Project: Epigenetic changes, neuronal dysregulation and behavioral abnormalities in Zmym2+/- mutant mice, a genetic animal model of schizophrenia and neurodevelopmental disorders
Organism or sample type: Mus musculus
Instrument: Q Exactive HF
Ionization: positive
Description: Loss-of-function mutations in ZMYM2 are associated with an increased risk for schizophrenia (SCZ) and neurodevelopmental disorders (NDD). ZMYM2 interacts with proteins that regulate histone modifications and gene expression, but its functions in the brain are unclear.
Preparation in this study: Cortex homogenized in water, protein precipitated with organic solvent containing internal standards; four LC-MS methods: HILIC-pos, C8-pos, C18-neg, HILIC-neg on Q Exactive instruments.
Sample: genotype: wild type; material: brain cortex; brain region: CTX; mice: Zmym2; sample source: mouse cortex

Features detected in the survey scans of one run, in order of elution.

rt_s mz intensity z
648 74.097 1.1e6 1
648 493.651 5.7e5 1
648 158.027 6.0e5 -
648 132.077 1.6e6 -
648 231.116 5.9e5 -
649 132.077 1.6e6 1
649 161.129 1.2e6 1
649 74.097 1.2e6 -
649 146.165 3.5e6 -
649 100.076 2.2e6 -
649 158.027 5.4e5 -
650 114.067 1.0e6 -
650 104.107 7.3e5 -
650 175.119 4.3e5 1
650 104.071 4.2e5 -
650 84.960 3.8e5 -
651 233.150 1.8e6 1
651 196.170 1.0e6 -
651 74.097 1.2e6 -
651 118.087 9.9e5 -
651 114.067 8.7e5 -
651 123.056 3.0e5 -
652 100.076 2.0e6 -
652 124.087 8.6e5 -
652 255.145 8.0e5 1
653 125.987 1.4e6 -
653 114.067 8.6e5 -
653 100.076 2.2e6 -
653 158.027 5.1e5 -
654 125.987 1.4e6 -
654 104.071 3.4e5 -
655 74.097 1.1e6 -
655 114.067 9.8e5 -
655 167.013 8.3e5 -
655 100.076 2.1e6 -
655 118.087 9.5e5 -
655 231.116 5.4e5 -
655 141.001 2.6e5 -
655 196.170 1.0e6 -
655 104.071 3.3e5 -
656 118.087 9.7e5 -
656 123.056 3.2e5 -
657 125.987 1.5e6 -
657 114.067 9.6e5 -
657 129.139 3.0e5 -
657 198.186 1.8e6 -
657 124.087 8.5e5 -
657 147.169 4.8e5 -
658 74.097 1.0e6 -
658 104.071 3.3e5 -
658 231.116 5.4e5 -
658 123.056 3.2e5 -
659 129.139 2.7e5 -
659 141.001 2.6e5 -
659 84.960 3.5e5 -
659 142.027 3.1e5 -
660 100.076 2.1e6 -
660 114.067 9.6e5 -
660 167.013 7.7e5 -
660 104.071 3.3e5 -
660 100.076 2.1e6 -
660 125.987 1.3e6 -
660 147.169 5.5e5 -
660 508.326 4.5e5 3
660 258.110 2.0e6 -
660 198.186 1.8e6 -
660 231.116 5.6e5 -
660 158.027 5.4e5 -
661 167.013 7.9e5 -
661 104.071 3.1e5 -
662 129.139 3.1e5 -
662 158.027 4.9e5 -
663 196.170 9.8e5 -
663 124.087 8.5e5 -
663 123.056 3.1e5 -
664 114.067 8.5e5 -
664 129.139 3.7e5 -
664 258.110 2.0e6 -
664 74.097 1.1e6 -
664 118.087 9.9e5 -
664 104.071 3.1e5 -
664 148.061 3.3e5 -
664 118.065 2.9e5 -
665 198.186 1.8e6 -
665 167.013 7.0e5 -
665 129.139 3.5e5 -
665 84.960 3.2e5 -
666 158.027 5.3e5 -
666 258.110 1.9e6 -
666 196.170 1.0e6 -
666 124.087 8.0e5 -
666 118.087 9.9e5 -
666 114.067 9.4e5 -
666 104.071 3.3e5 -
667 100.076 2.1e6 -
667 123.595 3.3e5 -
667 114.067 9.5e5 -
667 124.087 7.8e5 -
668 246.181 3.1e6 1
668 198.186 1.8e6 -
668 167.013 7.9e5 -
668 129.139 3.5e5 -
669 100.076 2.1e6 -
669 125.987 1.3e6 -
669 205.155 6.7e5 1
669 123.056 3.3e5 -
669 118.065 2.8e5 -
669 74.097 1.1e6 -
670 114.067 9.7e5 -
671 124.087 8.2e5 -
671 158.027 5.2e5 -
671 129.139 4.4e5 -
671 84.960 3.2e5 -
671 100.076 2.1e6 -
671 231.116 5.8e5 -
672 198.089 4.1e5 -
672 100.076 2.2e6 -
672 125.987 1.3e6 -
672 129.139 4.1e5 -
672 118.065 2.9e5 -
672 216.086 5.5e5 -
672 167.013 7.1e5 -
673 196.170 1.0e6 -
673 114.067 7.6e5 -
673 100.076 2.2e6 -
673 118.087 1.0e6 -
673 123.056 3.4e5 -
673 74.097 1.1e6 -
674 198.186 1.8e6 -
674 196.170 1.0e6 1
674 114.067 9.2e5 -
674 158.027 5.2e5 -
674 523.002 4.4e5 3
674 104.071 3.2e5 -
674 125.987 1.3e6 -
675 74.097 1.1e6 -
675 124.087 7.9e5 -
675 167.013 7.1e5 -
675 118.065 2.6e5 -
676 124.087 7.7e5 -
676 114.067 8.2e5 -
676 129.139 4.2e5 -
676 118.087 9.5e5 -
676 167.013 7.6e5 -
677 100.076 2.1e6 -
677 258.110 9.8e5 -
678 123.056 3.3e5 -
678 114.067 9.7e5 -
678 129.139 4.3e5 -
678 167.013 7.2e5 -
678 118.065 3.1e5 -
679 125.987 1.3e6 -
679 242.642 1.1e6 2
679 196.170 1.0e6 -
679 124.087 8.1e5 -
679 158.027 5.7e5 -
679 141.001 2.7e5 -
679 74.097 1.1e6 -
679 118.087 9.8e5 -
679 129.139 4.5e5 -
679 84.960 3.4e5 -
680 124.087 7.6e5 -
680 104.071 2.9e5 -
681 158.027 5.7e5 -
681 141.001 2.7e5 -
682 198.186 1.8e6 -
682 196.170 1.0e6 -
682 124.087 8.4e5 -
682 167.013 8.0e5 -
682 104.071 3.4e5 -
682 123.056 3.3e5 -
682 74.097 1.1e6 -
683 231.116 5.8e5 -
683 158.027 5.4e5 -
683 118.087 9.8e5 -
683 114.067 9.1e5 -
684 129.139 5.1e5 -
684 124.087 7.0e5 -
684 129.139 5.1e5 -
685 74.097 1.1e6 -
685 196.170 1.0e6 -
685 114.067 8.9e5 -
685 216.086 5.4e5 -
685 118.087 9.4e5 -
686 158.027 5.3e5 -
686 167.013 7.0e5 -
686 141.001 2.7e5 -
686 129.103 4.9e5 -
687 231.116 5.9e5 -
687 74.097 1.1e6 -
688 125.987 1.2e6 -
688 158.027 5.5e5 -
688 118.087 9.3e5 -
689 196.170 1.0e6 -
689 167.013 7.2e5 -
689 129.139 5.1e5 -
689 114.067 8.8e5 -
689 124.087 7.7e5 -
689 129.103 6.3e5 -
689 231.116 5.7e5 -
